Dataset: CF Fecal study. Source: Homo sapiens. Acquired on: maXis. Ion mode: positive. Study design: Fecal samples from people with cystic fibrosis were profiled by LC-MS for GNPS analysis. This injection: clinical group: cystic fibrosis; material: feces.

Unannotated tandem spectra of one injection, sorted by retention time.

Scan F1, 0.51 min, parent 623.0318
              peak_mz    Relative intensity
===========================================
             269.9393                  30.2
             291.9398                  28.9
             393.9714                  42.4
             413.9717                  34.0
             455.9889                  29.1
             477.9811                  39.6
             540.0049                 100.0
             541.0029                  27.6
             558.0123                  50.4
             623.0337                  46.8

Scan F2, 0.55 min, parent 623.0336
              peak_mz    Relative intensity
===========================================
             269.9377                  32.5
             333.9510                  27.7
             391.9758                  31.8
             393.9661                  32.3
             455.9890                  34.0
             475.9976                  53.7
             477.9918                  35.9
             540.0027                  91.3
             558.0189                  27.5
             623.0295                 100.0

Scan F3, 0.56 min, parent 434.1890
              peak_mz    Relative intensity
===========================================
             112.1106                   4.1
             127.0842                   5.8
             159.0595                   6.1
             169.0973                  13.5
             183.0571                   4.0
             183.1127                   3.9
             200.0821                   4.8
             201.0694                   9.1
             267.1823                   4.1
             434.1889                 100.0

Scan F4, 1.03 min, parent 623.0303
              peak_mz    Relative intensity
===========================================
             247.9272                  19.9
             393.9685                  29.6
             415.9736                  20.4
             455.9846                  24.1
             457.9804                  21.3
             475.9882                  28.4
             477.9880                  60.4
             540.0052                  42.8
             558.0186                  27.0
             623.0309                 100.0

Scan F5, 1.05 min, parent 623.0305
              peak_mz    Relative intensity
===========================================
             125.9906                  55.2
             351.9592                  47.5
             393.9712                  69.2
             413.9758                  58.1
             415.9707                  34.0
             455.9846                  46.3
             475.9887                  59.6
             477.9884                  43.6
             540.0067                 100.0
             623.0306                  98.5

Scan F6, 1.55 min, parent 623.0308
              peak_mz    Relative intensity
===========================================
             289.9450                  29.7
             331.9567                  25.4
             351.9564                  25.4
             393.9741                  36.3
             413.9767                  25.0
             475.9912                  42.7
             477.9845                  35.1
             540.0057                  85.4
             558.0137                  39.8
             623.0305                 100.0

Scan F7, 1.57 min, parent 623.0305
              peak_mz    Relative intensity
===========================================
             269.9434                  33.7
             290.9268                  44.5
             309.9561                  34.9
             393.9690                  45.2
             413.9747                  33.0
             455.9821                  35.3
             477.9914                  68.8
             540.0052                 100.0
             558.0158                  38.5
             623.0317                  86.7

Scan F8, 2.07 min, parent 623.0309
              peak_mz    Relative intensity
===========================================
             331.9532                  40.3
             393.9700                  29.5
             413.9725                  31.0
             415.9762                  36.6
             455.9872                  38.8
             475.9878                  44.2
             477.9882                  55.2
             540.0041                 100.0
             558.0200                  64.9
             623.0338                  93.4

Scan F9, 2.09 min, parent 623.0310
              peak_mz    Relative intensity
===========================================
             125.9906                  36.0
             352.9436                  28.9
             393.9698                  36.5
             413.9718                  35.3
             455.9910                  37.7
             475.9903                  36.0
             477.9920                  36.2
             540.0046                  87.8
             558.0085                  37.0
             623.0302                 100.0

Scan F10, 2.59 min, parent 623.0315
              peak_mz    Relative intensity
===========================================
             245.9320                  37.1
             353.9593                  33.7
             393.9719                  58.4
             415.9763                  36.3
             455.9891                  52.9
             475.9912                  46.4
             477.9879                  51.1
             540.0032                  87.8
             558.0159                  47.0
             623.0285                 100.0

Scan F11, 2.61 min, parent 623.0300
              peak_mz    Relative intensity
===========================================
             247.9313                  29.2
             331.9539                  35.7
             393.9695                  50.0
             413.9780                  54.4
             455.9808                  33.8
             475.9943                  31.6
             477.9867                  46.0
             540.0056                 100.0
             558.0156                  50.0
             623.0309                  90.3

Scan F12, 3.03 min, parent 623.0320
              peak_mz    Relative intensity
===========================================
             125.9897                  23.5
             316.1071                  25.2
             393.9698                  40.0
             455.9825                  32.0
             457.9788                  23.3
             475.9883                  33.6
             477.9896                  39.5
             540.0073                  77.9
             558.0121                  59.8
             623.0289                 100.0

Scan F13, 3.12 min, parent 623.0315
              peak_mz    Relative intensity
===========================================
             123.9948                  34.2
             179.0333                  31.7
             351.9694                  37.7
             393.9693                  91.5
             455.9842                  30.9
             475.9875                  55.9
             477.9931                  34.7
             540.0046                  94.2
             558.0114                  85.9
             623.0328                 100.0

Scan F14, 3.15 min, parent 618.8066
              peak_mz    Relative intensity
===========================================
             204.0867                  34.4
             207.1107                  28.6
             225.1159                  27.0
             314.1684                  46.1
             393.9626                  46.9
             477.9922                  27.0
             540.0027                 100.0
             558.0237                  29.5

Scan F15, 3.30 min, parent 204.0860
              peak_mz    Relative intensity
===========================================
             120.0774                   9.3
             125.0574                  14.6
             125.0942                  21.6
             144.1016                  29.3
             162.1127                  62.7
             181.1116                 100.0
             185.0794                  32.5

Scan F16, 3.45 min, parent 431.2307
              peak_mz    Relative intensity
===========================================
             150.0601                   4.7
             157.1346                  10.8
             205.0958                   7.0
             228.1330                   8.4
             232.1404                   6.4
             247.1100                 100.0
             248.1125                  24.7
             249.1074                  14.8
             251.1292                  10.2
             429.2650                   5.3

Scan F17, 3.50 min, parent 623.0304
              peak_mz    Relative intensity
===========================================
             331.9535                  43.0
             393.9719                  53.3
             413.9803                  40.7
             415.9673                  84.3
             416.2157                  42.0
             455.9898                  37.3
             477.9872                  56.3
             540.0051                  80.0
             558.0169                  55.6
             623.0333                 100.0

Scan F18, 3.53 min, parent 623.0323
              peak_mz    Relative intensity
===========================================
             275.1311                  27.1
             333.9488                  32.5
             393.9656                  46.0
             415.9709                  27.6
             416.2195                  26.9
             416.9532                  26.6
             477.9890                  56.1
             539.9995                  43.0
             558.0155                  36.2
             623.0296                 100.0

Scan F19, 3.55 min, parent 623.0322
              peak_mz    Relative intensity
===========================================
             126.0532                  21.4
             186.9598                  20.2
             269.9359                  31.4
             393.9660                  32.9
             413.9768                  19.1
             475.9924                  26.6
             477.9945                  31.6
             540.0040                  42.6
             558.0211                  17.9
             623.0319                 100.0

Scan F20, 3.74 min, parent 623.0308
              peak_mz    Relative intensity
===========================================
             136.0766                  41.5
             287.9425                  53.8
             317.0664                  36.7
             342.1317                  38.1
             393.9666                  78.6
             455.9904                  35.1
             457.9822                  43.9
             477.9962                  99.0
             540.0057                  78.3
             623.0297                 100.0

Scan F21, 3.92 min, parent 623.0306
              peak_mz    Relative intensity
===========================================
             204.0840                  37.7
             393.9708                  30.6
             455.9868                  15.6
             467.7364                  20.8
             475.9873                  21.3
             477.9919                  30.3
             540.0080                  98.0
             623.0312                 100.0

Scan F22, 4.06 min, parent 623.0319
              peak_mz    Relative intensity
===========================================
             331.9535                  46.3
             393.9692                  61.0
             413.9690                  23.3
             415.9750                  31.2
             455.9887                  26.3
             475.9909                  35.9
             477.9852                  40.4
             540.0027                  63.9
             558.0148                  47.0
             623.0349                 100.0

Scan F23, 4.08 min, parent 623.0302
              peak_mz    Relative intensity
===========================================
             224.1470                  20.2
             226.9753                  18.6
             393.9726                  27.5
             415.9753                  26.6
             452.3153                  30.1
             453.3218                  18.8
             475.9928                  36.7
             540.0103                  58.9
             583.3795                  29.4
             623.0295                 100.0

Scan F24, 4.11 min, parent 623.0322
              peak_mz    Relative intensity
===========================================
             351.9597                  28.3
             378.2944                  23.4
             393.9704                  26.8
             413.9783                  34.2
             452.3090                  31.8
             455.9860                  35.5
             475.9883                  58.2
             477.9918                  27.9
             540.0072                  63.1
             623.0307                 100.0

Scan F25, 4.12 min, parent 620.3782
              peak_mz    Relative intensity
===========================================
             377.2835                  39.2
             393.9663                  25.0
             413.9667                  22.5
             415.9712                  21.6
             452.3263                  25.6
             475.9909                  40.7
             477.9915                  33.3
             540.0090                 100.0
             558.0272                  30.2
             559.0199                  25.0

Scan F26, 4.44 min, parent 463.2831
              peak_mz    Relative intensity
===========================================
             144.1058                  10.9
             181.1579                   7.1
             199.1526                   7.9
             199.1703                   9.9
             260.1718                   5.8
             283.1904                  11.2
             284.1924                   8.5
             299.1351                  11.6
             447.2735                   6.0
             463.2839                 100.0

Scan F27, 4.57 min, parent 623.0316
              peak_mz    Relative intensity
===========================================
             331.9612                  50.2
             351.9586                  43.6
             371.9687                  43.9
             393.9679                  63.0
             413.9786                  46.9
             455.9879                  44.6
             475.9921                  67.9
             540.0049                 100.0
             558.0161                  60.6
             623.0306                  94.7

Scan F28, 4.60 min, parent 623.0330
              peak_mz    Relative intensity
===========================================
             212.9165                  15.7
             290.9257                  20.4
             331.9484                  34.2
             413.9728                  18.4
             457.9728                  18.9
             477.9899                  56.3
             540.0064                  96.1
             558.0155                  23.1
             623.0323                 100.0

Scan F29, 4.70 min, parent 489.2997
              peak_mz    Relative intensity
===========================================
             109.1012                   6.3
             130.0855                   2.6
             135.1159                   2.5
             144.1010                   9.9
             145.1070                   3.4
             197.1326                   3.9
             199.1599                   2.8
             288.1155                   5.4
             309.2089                   4.3
             489.2994                 100.0

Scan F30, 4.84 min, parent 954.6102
              peak_mz    Relative intensity
===========================================
             412.2869                  17.4
             413.2869                  12.3
             414.2941                   7.8
             430.2979                  11.4
             466.3136                   8.9
             486.3595                   7.0
             488.2982                 100.0
             489.2999                  27.4
             932.6298                   7.6
             954.6062                   6.3

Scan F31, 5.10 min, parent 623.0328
              peak_mz    Relative intensity
===========================================
             269.9383                  40.0
             290.9280                  20.6
             291.9426                  23.1
             331.9560                  31.7
             393.9689                  45.1
             455.9859                  24.7
             475.9912                  24.1
             477.9871                  43.5
             540.0075                  43.9
             623.0353                 100.0

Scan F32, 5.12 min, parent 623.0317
              peak_mz    Relative intensity
===========================================
             325.1194                  34.6
             331.9549                  37.5
             393.9667                  65.1
             415.9729                  67.9
             455.9767                  40.4
             477.9805                  51.9
             478.9866                  42.6
             540.0052                  78.9
             558.0171                  52.3
             623.0321                 100.0

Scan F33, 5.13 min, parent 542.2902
              peak_mz    Relative intensity
===========================================
             103.0383                   3.0
             162.1126                 100.0
             163.1136                   8.6
             164.1152                   3.1
             278.1544                   3.6
             307.1539                   2.9
             339.1755                   4.7
             483.2120                   5.9
             484.2183                   3.1
             542.2872                  26.0

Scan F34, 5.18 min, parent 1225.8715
              peak_mz    Relative intensity
===========================================
             355.2661                  95.4
             356.2677                  50.5
             373.2775                 100.0
             374.2788                  69.4
             375.2806                   7.5
             391.2850                  12.0
             799.5709                   5.4
             817.5854                  90.5
             818.5892                  74.1
             819.5899                  29.6

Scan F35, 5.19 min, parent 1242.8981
              peak_mz    Relative intensity
===========================================
             355.2637                  37.2
             373.2750                 100.0
             374.2767                  21.5
             391.2846                  10.4
             426.3221                  68.6
             427.3251                  16.1
             431.2765                  10.4
             817.5832                  19.4
             834.6111                  69.9
             835.6130                  30.0

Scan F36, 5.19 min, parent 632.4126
              peak_mz    Relative intensity
===========================================
             355.2634                 100.0
             356.2673                  42.5
             373.2754                  27.6
             429.2281                  11.7
             447.2391                  25.8
             465.2498                  34.6
             466.2544                  25.5
             483.2630                  16.9
             484.2639                  16.4
             632.4061                  17.6

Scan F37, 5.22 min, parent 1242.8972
              peak_mz    Relative intensity
===========================================
             355.2632                  47.2
             373.2734                 100.0
             374.2774                  24.3
             391.2845                  15.4
             426.3215                  66.6
             427.3253                  16.9
             431.2754                  18.1
             817.5826                  24.6
             834.6080                  66.2
             835.6123                  26.3

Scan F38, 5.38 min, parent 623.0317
              peak_mz    Relative intensity
===========================================
             204.0815                  29.6
             331.9509                  46.5
             351.9592                  36.9
             413.9724                  29.3
             455.9964                  35.7
             475.9949                  36.0
             477.9877                  41.3
             540.0100                  32.8
             621.4124                 100.0
             623.0287                  84.6

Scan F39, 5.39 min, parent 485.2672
              peak_mz    Relative intensity
===========================================
             103.0387                   8.9
             159.1162                   3.9
             162.1117                 100.0
             163.1162                  17.8
             324.1614                   4.2
             342.1729                   2.3
             425.3481                   4.7
             426.1964                  13.0
             431.3143                   2.5
             485.2658                  16.5

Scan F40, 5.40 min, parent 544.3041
              peak_mz    Relative intensity
===========================================
             102.0918                   2.8
             130.0851                   2.8
             144.0982                   7.1
             162.1122                 100.0
             163.1160                   8.6
             222.1821                   4.2
             341.1886                   9.7
             383.1958                   3.0
             485.2328                   9.2
             544.3054                  21.9

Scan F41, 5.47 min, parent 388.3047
              peak_mz    Relative intensity
===========================================
             327.2285                  10.0
             355.2621                   9.1
             369.2849                   4.9
             386.2990                   5.6
             388.3057                 100.0

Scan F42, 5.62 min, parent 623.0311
              peak_mz    Relative intensity
===========================================
             290.9267                  32.5
             415.9808                  21.8
             455.9875                  21.5
             475.9944                  45.4
             477.9918                  30.1
             540.0060                  69.3
             558.0225                  35.9
             623.0302                 100.0

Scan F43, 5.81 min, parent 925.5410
              peak_mz    Relative intensity
===========================================
             437.1922                 100.0
             438.1963                  25.6
             439.1940                   6.7
             490.2807                   4.4
             825.3743                   3.2
             922.0042                  13.9
             922.1553                   4.2
             923.0115                   5.2

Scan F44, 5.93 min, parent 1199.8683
              peak_mz    Relative intensity
===========================================
             357.2780                   6.8
             415.2825                 100.0
             416.2858                  24.7
             417.2885                   2.9
             433.2926                  18.3
             434.2966                   4.7
             807.5753                  26.8
             808.5780                  14.9
             809.5810                   3.9

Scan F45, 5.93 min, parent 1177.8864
              peak_mz    Relative intensity
===========================================
             339.2682                   6.7
             357.2812                 100.0
             358.2831                  34.3
             359.2860                   4.2
             375.2891                   8.9
             376.2922                   2.4
             749.5707                   2.0
             785.5941                  40.1
             786.5975                  18.8
             787.5993                   4.7

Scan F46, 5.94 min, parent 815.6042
              peak_mz    Relative intensity
===========================================
             319.2396                  13.1
             337.2551                  11.0
             357.2784                  24.3
             369.2791                 100.0
             370.2808                  34.1
             387.2903                  92.2
             388.2914                  26.7
             405.3011                  18.7
             406.3014                  10.1
             423.3126                  15.0

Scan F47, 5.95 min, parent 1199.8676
              peak_mz    Relative intensity
===========================================
             357.2770                   2.6
             358.2831                   3.2
             415.2821                 100.0
             416.2843                  20.3
             417.2921                   5.4
             433.2915                  16.5
             434.2966                   4.5
             807.5746                  30.4
             808.5751                  14.6
             809.5931                   3.4

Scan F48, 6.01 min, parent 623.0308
              peak_mz    Relative intensity
===========================================
             165.0910                  45.6
             271.9322                  38.3
             331.9530                  45.2
             393.9709                  85.4
             413.9807                  38.6
             455.9917                  39.2
             475.9931                  48.4
             540.0051                  72.2
             558.0173                  62.7
             623.0311                 100.0

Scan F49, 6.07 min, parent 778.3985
              peak_mz    Relative intensity
===========================================
             122.0597                  13.1
             152.0708                  26.3
             188.0924                   9.0
             294.0742                  11.7
             313.2730                 100.0
             314.2763                  24.9
             514.2898                  11.2
             532.3035                  21.3
             742.3715                  12.1
             778.3978                  58.5

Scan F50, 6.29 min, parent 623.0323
              peak_mz    Relative intensity
===========================================
             287.9493                  40.0
             331.9578                  44.6
             393.9679                  79.6
             413.9751                  40.0
             415.9789                  42.1
             455.9902                  43.3
             477.9891                  95.5
             540.0041                  92.5
             558.0129                  63.4
             623.0334                 100.0

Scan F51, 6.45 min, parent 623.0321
              peak_mz    Relative intensity
===========================================
             289.9406                  75.9
             329.9548                  59.6
             351.9511                  85.8
             413.9819                  63.4
             415.9726                  61.7
             456.9839                  59.6
             475.9972                  82.0
             477.9955                  61.2
             540.0051                  75.4
             623.0328                 100.0

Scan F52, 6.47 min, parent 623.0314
              peak_mz    Relative intensity
===========================================
             155.0083                  33.5
             331.9518                  36.9
             351.9626                  35.1
             413.9752                  30.5
             475.9915                  25.9
             477.9895                  86.6
             540.0093                  64.9
             558.0156                  86.9
             570.3198                  27.1
             623.0342                 100.0

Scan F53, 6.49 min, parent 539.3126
              peak_mz    Relative intensity
===========================================
             104.1067                  66.9
             146.9821                  41.8
             164.9917                  16.2
             337.2133                  12.4
             337.2724                  43.1
             439.2175                  15.2
             473.1949                  29.0
             483.2463                 100.0
             483.3222                  12.1
             484.2516                  17.8

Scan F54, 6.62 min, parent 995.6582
              peak_mz    Relative intensity
===========================================
             487.3395                   2.5
             488.3442                   3.4
             509.3233                 100.0
             510.3254                  37.8
             511.3291                   9.5
             527.3316                   8.2
             528.3364                   3.8
             529.3376                   2.1
             550.3477                   2.5
             995.6569                  10.7

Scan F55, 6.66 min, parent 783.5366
              peak_mz    Relative intensity
===========================================
             297.2028                  79.6
             298.2069                   8.3
             298.2465                   4.3
             299.2092                   3.1
             509.3233                 100.0
             510.3265                  34.5
             511.3276                   6.1
             525.2913                   3.1
             527.3362                   5.1
             550.3524                   3.9

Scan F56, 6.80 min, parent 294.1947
              peak_mz    Relative intensity
===========================================
             109.1013                   9.3
             183.1743                  74.4
             184.1758                  21.3
             201.1854                  13.6
             203.1095                  12.4
             257.2100                 100.0
             258.2150                  44.2
             275.2214                  29.3
             276.2255                  13.5
             294.1953                  26.1

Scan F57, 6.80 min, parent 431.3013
              peak_mz    Relative intensity
===========================================
             112.0263                  15.0
             131.0013                  18.6
             203.1113                  11.0
             257.1429                  11.0
             275.1607                  12.8
             294.1944                 100.0
             294.6964                  55.1
             295.6980                  10.8
             331.1794                  18.7
             349.1900                  14.4

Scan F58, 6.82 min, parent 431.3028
              peak_mz    Relative intensity
===========================================
             112.0284                  10.1
             131.0008                  13.0
             149.0121                   9.0
             223.0467                  13.8
             294.1947                 100.0
             294.6950                  31.5
             295.1967                  10.4
             331.1798                   9.5
             349.1876                  15.4
             350.1978                   8.8

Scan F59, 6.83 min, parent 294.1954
              peak_mz    Relative intensity
===========================================
             183.1739                  84.4
             184.1775                  13.2
             201.1855                   9.2
             203.1111                   8.6
             223.0477                   8.3
             257.2113                 100.0
             258.2132                  31.2
             275.1540                   8.9
             275.2214                  44.2
             294.1955                  21.7

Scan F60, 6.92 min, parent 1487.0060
              peak_mz    Relative intensity
===========================================
             104.1063                   5.6
             184.0717                   5.6
             496.3405                 100.0
             497.3429                  32.4
             498.3457                   6.0
             599.4365                   6.2
             991.6740                  61.8
             992.6776                  31.2
             993.6788                   9.4
            1487.0035                  13.2
